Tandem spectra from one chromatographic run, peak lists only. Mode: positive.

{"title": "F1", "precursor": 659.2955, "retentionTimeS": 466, "ms2": {"656.397": 65, "643.452": 55, "527.326": 68, "525.315": 62, "509.315": 79, "485.322": 79, "477.302": 61, "469.297": 81, "391.208": 60, "303.157": 55, "235.144": 56, "231.099": 58, "201.162": 53, "179.144": 55, "179.107": 52, "130.084": 54, "125.094": 100, "111.083": 64}}

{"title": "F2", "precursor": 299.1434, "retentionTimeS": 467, "ms2": {"283.269": 43, "280.218": 72, "256.236": 76, "252.204": 43, "251.195": 59, "240.181": 41, "238.230": 46, "225.089": 51, "220.216": 75, "219.210": 45, "199.177": 39, "191.190": 56, "181.083": 56, "149.135": 50, "144.996": 100, "142.073": 40, "140.118": 45, "137.064": 56}}

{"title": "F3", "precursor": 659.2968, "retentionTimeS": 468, "ms2": {"593.378": 26, "547.405": 24, "530.362": 20, "528.339": 20, "527.332": 51, "428.284": 74, "427.282": 100, "357.204": 24, "311.189": 20, "311.050": 20, "299.193": 25, "275.196": 29, "274.206": 23, "261.109": 24, "259.134": 34, "193.080": 27, "175.070": 20, "161.054": 27}}

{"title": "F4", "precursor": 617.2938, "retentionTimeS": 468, "ms2": {"615.462": 24, "615.387": 100, "614.347": 19, "581.382": 21, "541.289": 19, "485.328": 42, "484.308": 24, "483.306": 22, "479.370": 19, "401.263": 30, "375.208": 21, "343.184": 23, "341.171": 23, "277.137": 33, "259.166": 21, "259.132": 42, "243.104": 18, "181.126": 23}}

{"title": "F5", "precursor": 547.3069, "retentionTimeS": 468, "ms2": {"545.363": 5, "498.377": 5, "330.199": 10, "329.197": 25, "312.955": 5, "312.196": 27, "311.188": 100, "294.184": 18, "293.177": 84, "246.260": 5, "237.225": 7, "182.113": 5, "175.111": 5, "162.121": 5, "157.128": 6, "133.104": 6, "133.065": 6, "119.087": 9}}

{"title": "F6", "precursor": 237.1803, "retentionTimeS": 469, "ms2": {"235.130": 12, "232.099": 13, "219.210": 100, "193.199": 12, "165.089": 12, "163.149": 17, "151.159": 14, "149.133": 49, "139.108": 18, "138.137": 11, "137.133": 29, "135.115": 32, "125.101": 13, "123.117": 20, "121.101": 30, "111.116": 11, "107.086": 15, "97.101": 11}}

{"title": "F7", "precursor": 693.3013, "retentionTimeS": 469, "ms2": {"691.417": 24, "690.465": 25, "689.452": 30, "661.400": 24, "645.409": 32, "627.385": 22, "562.343": 62, "561.344": 100, "513.317": 38, "501.304": 22, "477.288": 36, "461.284": 84, "277.141": 24, "277.100": 61, "261.113": 26, "259.131": 26, "259.094": 58, "161.059": 100}}

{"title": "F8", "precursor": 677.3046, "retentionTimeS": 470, "ms2": {"675.396": 100, "673.399": 65, "613.349": 57, "611.393": 51, "601.368": 77, "445.298": 62, "443.242": 45, "429.292": 48, "401.265": 92, "389.262": 45, "361.200": 46, "299.198": 55, "261.105": 57, "259.132": 47, "257.112": 47, "161.059": 58, "135.080": 80, "133.103": 54}}

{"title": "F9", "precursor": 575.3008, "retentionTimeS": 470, "ms2": {"575.308": 8, "573.428": 6, "573.388": 9, "573.352": 9, "572.363": 7, "377.266": 7, "343.174": 7, "300.200": 10, "299.196": 100, "295.185": 6, "277.199": 9, "249.173": 7, "247.126": 7, "199.130": 9, "179.086": 7, "173.107": 6, "141.067": 6, "119.087": 7}}

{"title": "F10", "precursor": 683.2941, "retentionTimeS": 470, "ms2": {"681.395": 24, "651.388": 22, "649.406": 13, "552.336": 18, "551.332": 32, "469.289": 10, "468.277": 12, "467.272": 17, "452.284": 26, "451.282": 100, "427.256": 11, "293.133": 11, "271.164": 11, "261.107": 13, "259.131": 39, "175.074": 14, "161.056": 24, "137.058": 10}}

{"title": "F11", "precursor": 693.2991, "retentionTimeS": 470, "ms2": {"690.437": 46, "561.336": 100, "513.319": 59, "477.296": 44, "467.309": 60, "461.292": 82, "343.152": 69, "307.119": 55, "293.137": 69, "277.102": 98, "275.125": 58, "261.109": 68, "259.127": 64, "259.095": 72, "243.099": 57, "177.052": 48, "162.064": 51, "161.054": 93}}

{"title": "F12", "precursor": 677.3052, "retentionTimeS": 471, "ms2": {"675.403": 100, "599.409": 17, "545.345": 26, "528.440": 18, "446.289": 19, "445.291": 37, "419.285": 17, "416.275": 18, "401.278": 23, "275.125": 19, "262.115": 23, "259.130": 24, "221.076": 16, "217.086": 18, "178.102": 19, "177.048": 16, "165.061": 18, "139.075": 19}}

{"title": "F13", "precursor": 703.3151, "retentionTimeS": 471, "ms2": {"701.396": 74, "700.390": 56, "699.377": 35, "541.341": 31, "473.316": 56, "429.253": 36, "360.184": 48, "359.183": 100, "357.169": 45, "337.239": 32, "319.230": 37, "315.137": 36, "221.118": 50, "215.105": 31, "208.102": 34, "207.101": 44, "175.075": 35, "161.056": 32}}

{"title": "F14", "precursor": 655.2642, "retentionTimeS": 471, "ms2": {"652.416": 47, "548.401": 37, "547.406": 55, "427.282": 66, "425.288": 33, "358.239": 59, "342.216": 41, "311.186": 100, "293.180": 51, "274.198": 32, "261.115": 52, "255.233": 51, "237.221": 43, "193.084": 36, "184.122": 32, "135.120": 34, "120.060": 38, "106.071": 31}}

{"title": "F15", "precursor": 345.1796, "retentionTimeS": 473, "ms2": {"343.222": 43, "343.178": 40, "343.104": 42, "326.070": 45, "313.269": 100, "283.198": 43, "252.148": 42, "240.234": 42, "239.235": 52, "223.037": 46, "187.094": 48, "177.092": 38, "176.145": 41, "169.099": 56, "159.120": 41, "155.087": 41, "117.111": 73, "94.071": 44}}

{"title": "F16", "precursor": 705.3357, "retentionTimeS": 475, "ms2": {"703.435": 50, "677.402": 51, "643.400": 53, "577.352": 64, "559.331": 100, "517.314": 73, "473.314": 68, "451.279": 66, "425.231": 47, "262.061": 49, "261.113": 71, "206.061": 48, "161.057": 54, "147.019": 57, "145.063": 48, "125.094": 71, "119.066": 54, "83.961": 48}}

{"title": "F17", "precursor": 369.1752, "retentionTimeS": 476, "ms2": {"367.175": 65, "351.269": 58, "350.265": 68, "349.213": 93, "344.909": 73, "342.128": 100, "329.247": 83, "327.221": 58, "326.153": 63, "321.112": 58, "300.196": 70, "277.186": 67, "183.168": 58, "157.098": 68}}

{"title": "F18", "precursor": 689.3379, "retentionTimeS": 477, "ms2": {"687.449": 100, "537.352": 59, "499.306": 64, "497.289": 69, "477.306": 80, "439.335": 65, "413.263": 59, "369.239": 100, "345.237": 54, "321.236": 62, "315.185": 61, "205.099": 59, "189.082": 55, "153.088": 89, "149.104": 54, "149.077": 59, "149.060": 56, "133.065": 92}}

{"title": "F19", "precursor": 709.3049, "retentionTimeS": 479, "ms2": {"577.343": 15, "539.339": 10, "511.300": 12, "494.292": 14, "479.305": 11, "478.298": 46, "477.296": 100, "408.230": 10, "391.208": 9, "390.260": 12, "345.165": 9, "341.176": 13, "325.211": 13, "305.133": 9, "261.110": 19, "221.115": 9, "189.089": 11, "161.060": 14}}

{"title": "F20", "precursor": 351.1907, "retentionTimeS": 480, "ms2": {"349.270": 100, "349.181": 21, "337.323": 9, "327.167": 10, "311.199": 10, "310.131": 11, "309.150": 9, "306.250": 10, "306.211": 16, "305.212": 52, "231.211": 11, "215.148": 10, "197.200": 9, "151.076": 10, "149.096": 10, "138.065": 9, "137.063": 15, "128.988": 10}}

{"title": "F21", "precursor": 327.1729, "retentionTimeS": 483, "ms2": {"325.267": 100, "325.208": 38, "325.178": 41, "311.155": 34, "308.224": 37, "302.047": 33, "285.276": 72, "264.243": 47, "263.231": 74, "245.224": 65, "211.064": 34, "203.140": 44, "189.083": 41, "135.076": 37, "123.119": 33, "109.105": 46, "99.082": 41, "98.069": 41}}

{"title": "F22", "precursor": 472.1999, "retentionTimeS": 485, "ms2": {"470.311": 73, "469.378": 37, "469.313": 100, "469.236": 37, "468.540": 34, "468.303": 31, "466.529": 40, "453.338": 28, "441.043": 34, "439.033": 34, "411.278": 27, "362.220": 28, "298.254": 27, "231.135": 27, "227.060": 28, "183.145": 30, "145.966": 29, "122.109": 27}}

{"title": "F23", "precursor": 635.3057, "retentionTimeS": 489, "ms2": {"633.401": 17, "603.387": 13, "504.338": 30, "503.334": 100, "485.316": 18, "403.276": 17, "317.213": 12, "261.106": 12, "259.132": 25, "257.115": 11, "245.112": 13, "229.084": 16, "189.123": 10, "161.058": 14, "135.078": 12, "125.097": 11, "123.081": 11, "120.054": 14}}

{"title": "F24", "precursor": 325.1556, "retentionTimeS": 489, "ms2": {"313.204": 43, "312.219": 48, "308.164": 42, "306.203": 46, "277.220": 100, "263.247": 41, "249.216": 42, "245.227": 42, "232.180": 55, "227.098": 45, "218.144": 62, "198.117": 42, "196.035": 49, "184.142": 41, "171.065": 47, "161.133": 49, "153.127": 41, "139.058": 55}}

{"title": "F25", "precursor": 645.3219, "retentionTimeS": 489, "ms2": {"643.416": 60, "611.433": 50, "595.409": 30, "529.345": 92, "514.357": 56, "513.352": 88, "511.337": 69, "458.337": 37, "429.294": 31, "415.282": 52, "403.281": 31, "277.145": 100, "261.118": 34, "259.132": 89, "233.111": 37, "178.088": 35, "177.088": 42, "161.057": 44}}

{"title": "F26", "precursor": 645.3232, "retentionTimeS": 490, "ms2": {"643.416": 10, "627.421": 7, "614.400": 6, "613.407": 10, "612.441": 9, "611.429": 10, "595.402": 8, "530.349": 7, "529.350": 23, "515.351": 10, "514.358": 48, "513.355": 100, "512.350": 8, "429.298": 11, "357.200": 8, "277.144": 17, "259.129": 35, "177.088": 19}}

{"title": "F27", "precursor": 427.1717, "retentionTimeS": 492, "ms2": {"425.362": 22, "425.287": 100, "387.695": 26, "381.357": 23, "367.223": 38, "349.267": 37, "305.153": 21, "301.140": 58, "288.925": 21, "226.949": 36, "211.112": 23, "189.025": 24, "175.109": 39, "157.108": 25, "146.071": 23, "145.098": 31, "131.085": 46, "105.070": 36}}

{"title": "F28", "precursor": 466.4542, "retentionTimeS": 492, "ms2": {"464.262": 45, "463.768": 57, "463.293": 100, "451.318": 56, "411.286": 49, "377.056": 79, "365.355": 68, "353.209": 59, "337.164": 48, "289.230": 55, "267.168": 55, "263.115": 53, "237.228": 59, "193.129": 48, "135.074": 60, "131.084": 55, "129.986": 51, "125.014": 48}}

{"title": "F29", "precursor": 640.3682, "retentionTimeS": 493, "ms2": {"638.416": 33, "637.416": 66, "636.420": 33, "513.350": 100, "427.279": 37, "343.261": 34, "329.174": 48, "299.220": 34, "245.114": 40, "220.144": 32, "205.090": 33, "175.147": 50, "173.099": 36, "161.092": 33, "155.088": 33, "135.046": 39, "125.095": 36, "107.083": 37}}

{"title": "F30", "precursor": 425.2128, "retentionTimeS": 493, "ms2": {"423.290": 78, "423.260": 58, "415.967": 43, "415.701": 43, "384.188": 61, "368.289": 42, "367.224": 100, "329.170": 45, "324.242": 43, "315.159": 66, "307.201": 60, "288.924": 47, "267.142": 42, "207.121": 49, "187.150": 43, "181.126": 46, "141.074": 44, "91.053": 52}}

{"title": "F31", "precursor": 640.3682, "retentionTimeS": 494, "ms2": {"638.415": 59, "637.460": 56, "637.415": 89, "626.955": 42, "613.404": 54, "553.397": 56, "429.292": 100, "405.281": 69, "403.284": 54, "343.188": 43, "319.220": 45, "275.124": 50, "269.075": 43, "247.063": 42, "245.158": 61, "193.085": 76, "165.077": 44, "121.064": 45}}

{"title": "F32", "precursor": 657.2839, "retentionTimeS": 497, "ms2": {"654.431": 50, "643.421": 60, "629.388": 64, "529.347": 94, "525.387": 59, "429.302": 70, "428.288": 46, "374.272": 48, "279.103": 45, "261.159": 56, "261.107": 72, "259.131": 89, "218.924": 45, "217.088": 100, "199.141": 46, "191.069": 53, "172.953": 45, "161.056": 70}}

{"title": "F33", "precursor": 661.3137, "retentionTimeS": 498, "ms2": {"659.408": 14, "629.400": 17, "627.423": 27, "531.357": 14, "530.353": 39, "529.350": 100, "511.336": 22, "469.327": 14, "429.291": 14, "403.278": 14, "294.136": 12, "293.205": 26, "293.136": 14, "277.212": 13, "261.108": 22, "259.131": 54, "245.115": 12, "161.059": 33}}

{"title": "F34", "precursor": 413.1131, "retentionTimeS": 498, "ms2": {"410.259": 18, "410.162": 19, "391.703": 17, "368.719": 18, "352.285": 29, "332.218": 18, "322.357": 17, "291.054": 17, "288.923": 19, "275.033": 19, "274.033": 27, "273.027": 100, "251.156": 17, "244.204": 17, "217.094": 22, "161.096": 25, "152.960": 18, "145.102": 21}}

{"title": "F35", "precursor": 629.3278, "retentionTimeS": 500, "ms2": {"627.422": 100, "611.434": 26, "597.423": 18, "596.401": 15, "541.381": 16, "513.355": 21, "511.335": 20, "487.342": 15, "359.221": 25, "359.201": 13, "357.209": 22, "273.148": 12, "266.152": 13, "261.144": 44, "259.131": 33, "201.874": 13, "164.080": 13, "147.081": 14}}

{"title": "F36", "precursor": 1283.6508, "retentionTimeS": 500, "ms2": {"664.440": 4, "663.431": 14, "662.430": 42, "661.429": 100, "647.436": 12, "646.434": 52, "645.434": 96, "644.418": 5, "627.428": 5, "613.408": 5, "531.352": 6, "530.352": 9, "529.351": 23, "511.336": 4, "430.304": 6, "429.299": 9}}

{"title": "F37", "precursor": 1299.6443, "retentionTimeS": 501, "ms2": {"663.431": 15, "662.430": 44, "661.429": 100, "530.355": 6, "529.349": 12, "293.137": 5}}

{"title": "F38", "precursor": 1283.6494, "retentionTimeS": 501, "ms2": {"685.415": 5, "663.426": 9, "662.431": 41, "661.427": 90, "648.431": 5, "647.433": 7, "646.435": 43, "645.433": 100, "643.427": 4, "628.422": 5, "627.424": 6, "530.349": 8, "529.351": 19, "430.294": 6, "429.295": 12, "293.136": 6, "277.211": 4, "275.119": 5}}

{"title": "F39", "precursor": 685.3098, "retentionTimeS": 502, "ms2": {"683.431": 100, "680.379": 33, "654.435": 39, "652.423": 36, "557.385": 30, "549.391": 32, "481.325": 32, "453.293": 89, "413.186": 34, "373.199": 37, "355.188": 31, "299.192": 54, "293.135": 34, "261.113": 54, "245.150": 38, "227.153": 30, "226.948": 38, "207.098": 40}}

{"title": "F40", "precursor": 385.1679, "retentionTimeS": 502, "ms2": {"385.172": 71, "382.906": 66, "369.276": 61, "355.668": 85, "349.885": 78, "349.260": 64, "344.276": 68, "309.276": 66, "297.231": 61, "280.241": 68, "242.158": 71, "214.165": 93, "178.099": 66, "167.104": 86, "154.985": 100, "147.120": 61, "139.105": 71, "133.104": 68}}

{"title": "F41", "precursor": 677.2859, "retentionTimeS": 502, "ms2": {"675.419": 100, "629.425": 46, "603.389": 52, "545.309": 52, "429.294": 45, "343.202": 50, "343.147": 49, "328.203": 45, "309.157": 51, "302.144": 45, "292.158": 53, "270.062": 46, "228.060": 52, "207.103": 49, "183.006": 53, "168.034": 50, "148.116": 45, "112.930": 47}}

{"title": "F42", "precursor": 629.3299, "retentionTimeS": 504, "ms2": {"627.424": 79, "610.729": 33, "598.407": 43, "597.410": 100, "595.405": 41, "560.409": 33, "513.349": 37, "429.296": 72, "359.224": 44, "344.193": 91, "343.191": 64, "265.136": 34, "261.147": 66, "260.131": 46, "259.129": 87, "223.122": 57, "195.969": 34, "191.110": 36}}

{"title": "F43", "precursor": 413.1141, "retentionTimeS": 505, "ms2": {"411.329": 83, "356.246": 21, "352.288": 22, "273.028": 100, "261.185": 20, "226.102": 23, "209.197": 22, "183.117": 30, "179.142": 20, "159.115": 50, "158.100": 24, "157.100": 57, "155.084": 32, "144.104": 34, "143.092": 42, "142.077": 48, "141.071": 31, "95.048": 20}}

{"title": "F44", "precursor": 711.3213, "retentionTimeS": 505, "ms2": {"709.431": 92, "680.429": 64, "667.419": 57, "580.373": 92, "579.364": 51, "561.355": 100, "479.315": 57, "453.299": 91, "441.301": 62, "376.250": 66, "375.254": 50, "333.172": 50, "331.150": 53, "327.228": 90, "299.202": 61, "260.130": 59, "259.131": 98, "138.067": 51}}

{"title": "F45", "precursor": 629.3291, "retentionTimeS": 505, "ms2": {"627.423": 52, "626.421": 38, "599.420": 28, "597.413": 44, "515.348": 31, "514.360": 34, "513.355": 100, "430.307": 38, "429.299": 49, "359.217": 30, "357.211": 48, "343.186": 93, "299.228": 29, "259.135": 80, "255.193": 31, "238.155": 29, "145.100": 60, "143.088": 28}}

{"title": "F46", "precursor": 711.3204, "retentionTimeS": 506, "ms2": {"709.431": 76, "669.467": 43, "668.408": 46, "667.411": 78, "441.296": 66, "413.190": 54, "356.193": 37, "355.228": 63, "299.197": 67, "293.185": 37, "293.142": 62, "261.115": 54, "259.131": 100, "253.077": 42, "249.833": 37, "175.071": 54, "169.101": 39, "161.056": 53}}

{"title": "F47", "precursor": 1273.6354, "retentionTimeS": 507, "ms2": {"663.439": 10, "662.431": 15, "661.430": 47, "656.488": 10, "652.407": 10, "646.433": 16, "645.437": 17, "637.407": 21, "636.420": 49, "635.411": 100, "631.447": 10, "630.448": 21, "629.436": 25, "603.392": 10, "504.336": 10, "503.332": 24, "429.297": 22, "193.085": 13}}

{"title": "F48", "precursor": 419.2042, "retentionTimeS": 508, "ms2": {"406.414": 59, "385.187": 58, "362.769": 63, "350.900": 68, "335.260": 59, "323.190": 67, "320.120": 64, "295.727": 79, "294.035": 67, "282.946": 67, "265.081": 62, "251.047": 87, "240.239": 59, "171.973": 71, "164.973": 59, "149.023": 100, "145.104": 55, "95.087": 63}}

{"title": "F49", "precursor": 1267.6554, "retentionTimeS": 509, "ms2": {"647.431": 15, "646.436": 34, "645.431": 100, "635.417": 8, "630.454": 4, "629.432": 8, "513.351": 20, "277.135": 6, "176.080": 4}}

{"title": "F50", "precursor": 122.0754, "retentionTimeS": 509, "ms2": {"120.088": 22, "107.073": 100, "106.066": 67, "103.960": 46, "94.072": 32}}

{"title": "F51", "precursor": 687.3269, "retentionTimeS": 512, "ms2": {"685.430": 68, "684.433": 85, "683.418": 80, "641.436": 45, "555.364": 78, "530.349": 42, "529.338": 76, "496.361": 45, "429.296": 64, "275.124": 50, "259.131": 100, "258.123": 42, "211.159": 39, "163.062": 38, "161.059": 64, "150.106": 37, "149.093": 53, "111.047": 38}}

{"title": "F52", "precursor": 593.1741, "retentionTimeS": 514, "ms2": {"590.433": 20, "575.283": 15, "564.231": 16, "534.253": 22, "533.253": 100, "519.232": 17, "505.225": 48, "462.238": 22, "461.230": 63, "460.223": 34, "447.210": 23, "317.211": 18, "299.200": 19, "281.185": 16, "239.145": 25, "223.119": 14, "147.120": 14, "109.101": 26}}

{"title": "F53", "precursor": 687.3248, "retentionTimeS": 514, "ms2": {"685.444": 28, "684.528": 26, "683.421": 47, "556.361": 27, "555.366": 43, "477.295": 32, "430.307": 37, "429.293": 100, "399.289": 35, "304.240": 32, "293.135": 29, "261.108": 38, "259.136": 37, "245.124": 36, "196.111": 26, "162.105": 25, "153.093": 28, "125.096": 31}}

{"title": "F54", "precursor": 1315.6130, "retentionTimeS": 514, "ms2": {"684.415": 5, "683.406": 21, "680.402": 11, "679.407": 18, "678.406": 32, "677.402": 100, "662.439": 10, "661.427": 28, "645.433": 5, "546.329": 10, "545.322": 20, "529.353": 8, "448.279": 5, "446.274": 10, "445.271": 12, "429.298": 6, "311.185": 5, "299.197": 11}}

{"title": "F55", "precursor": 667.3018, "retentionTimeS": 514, "ms2": {"665.438": 22, "664.438": 77, "663.434": 100, "597.440": 8, "532.359": 8, "531.357": 28, "530.346": 17, "432.305": 13, "431.304": 48, "430.299": 31, "429.299": 17, "343.229": 8, "303.158": 9, "275.134": 8, "260.137": 8, "259.132": 15, "257.112": 8, "191.119": 8}}

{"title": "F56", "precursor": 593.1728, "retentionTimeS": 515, "ms2": {"590.421": 10, "566.232": 10, "565.262": 11, "535.261": 8, "534.257": 54, "533.255": 100, "519.238": 9, "515.229": 9, "506.224": 15, "505.222": 27, "492.260": 9, "490.248": 10, "488.253": 9, "487.248": 12, "462.238": 9, "461.232": 14, "460.226": 16, "133.104": 10}}

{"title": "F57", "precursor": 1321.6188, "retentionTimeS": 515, "ms2": {"687.447": 32, "685.411": 29, "684.412": 39, "683.408": 83, "679.406": 56, "678.404": 44, "677.398": 64, "665.397": 23, "662.431": 35, "661.425": 100, "529.352": 21, "429.295": 27, "395.179": 17, "300.197": 19, "299.196": 78, "275.126": 20, "265.072": 17, "241.082": 21}}

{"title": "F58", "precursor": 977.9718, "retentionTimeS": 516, "ms2": {"660.857": 13, "658.918": 37, "658.422": 100, "405.288": 12, "389.150": 13, "341.120": 11, "329.131": 11, "321.186": 12, "311.192": 11, "293.173": 18, "293.118": 11, "290.996": 12, "265.078": 16, "231.078": 11, "165.053": 12, "144.092": 14, "141.089": 11, "101.059": 11}}

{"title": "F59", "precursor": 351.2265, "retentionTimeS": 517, "ms2": {"349.270": 18, "349.185": 100, "335.209": 17, "334.276": 15, "313.307": 16, "311.300": 16, "311.148": 16, "295.186": 15, "273.184": 15, "261.069": 16, "255.135": 17, "239.136": 18, "234.143": 16, "233.124": 15, "195.173": 17, "181.204": 17, "160.155": 17, "123.112": 15}}

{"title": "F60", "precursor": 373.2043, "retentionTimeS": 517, "ms2": {"371.249": 100, "371.206": 61, "371.167": 57, "366.684": 64, "362.012": 61, "356.257": 68, "355.070": 62, "293.184": 64, "289.203": 52, "247.144": 74, "222.107": 55, "219.213": 64, "188.017": 72, "167.068": 54, "166.084": 61, "160.080": 78, "143.085": 58, "121.104": 77}}

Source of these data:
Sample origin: Cyanobacteria
Mass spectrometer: maXis
Study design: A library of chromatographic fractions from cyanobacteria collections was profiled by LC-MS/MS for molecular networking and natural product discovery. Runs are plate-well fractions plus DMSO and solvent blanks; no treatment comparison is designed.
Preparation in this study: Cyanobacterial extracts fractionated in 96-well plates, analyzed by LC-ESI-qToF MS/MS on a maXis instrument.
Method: LC-ESI-qToF MS/MS, maXis
Data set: Cyanobacteria
